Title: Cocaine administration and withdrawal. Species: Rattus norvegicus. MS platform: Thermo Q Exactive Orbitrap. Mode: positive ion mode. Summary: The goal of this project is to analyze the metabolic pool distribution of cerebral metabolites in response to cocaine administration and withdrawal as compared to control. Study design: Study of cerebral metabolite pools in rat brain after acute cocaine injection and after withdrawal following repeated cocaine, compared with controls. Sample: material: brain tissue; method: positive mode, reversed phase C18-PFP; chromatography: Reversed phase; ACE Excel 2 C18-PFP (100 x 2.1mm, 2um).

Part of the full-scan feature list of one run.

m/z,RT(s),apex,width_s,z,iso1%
746.3,151,3.1e4,5,-,-
402.5,151,5.3e4,4,-,-
486.3,151,5.1e4,3,-,-
819.6,151,3.1e4,3,-,-
469.2,152,1.1e5,2,-,-
300.0,152,7.4e4,2,-,-
537.5,152,6.0e4,4,1,36
295.3,152,4.0e4,3,-,-
284.3,152,3.1e4,5,-,-
364.2,152,8.9e4,2,1,33
414.1,152,8.8e4,3,-,-
249.2,152,6.7e4,7,-,-
356.3,152,6.5e4,3,-,-
192.1,152,5.5e4,2,-,-
436.9,152,4.2e4,4,-,-
398.2,152,4.0e4,4,1,42
335.1,152,3.5e4,3,-,-
797.5,152,3.4e4,2,-,-
366.0,152,3.2e4,4,-,-
286.1,152,3.1e4,4,-,-
805.3,152,3.0e4,4,-,-
229.1,152,2.9e4,2,-,-
656.6,152,2.8e4,4,-,-
151.2,153,1.4e5,8,-,-
363.4,153,1.3e5,2,-,-
361.1,153,1.2e5,2,-,-
599.0,153,1.1e5,3,-,-
557.7,153,1.1e5,2,-,-
536.4,153,9.2e4,4,-,-
432.5,153,6.5e4,3,-,-
433.3,153,6.2e4,1,-,-
334.4,153,5.8e4,2,-,-
449.9,153,5.6e4,2,-,-
556.7,153,4.9e4,2,-,-
362.3,153,4.9e4,1,-,-
349.0,153,4.9e4,2,-,-
436.3,153,4.1e4,3,1,46
662.5,153,4.0e4,6,-,-
585.9,153,3.8e4,2,-,-
736.5,153,3.8e4,2,-,-
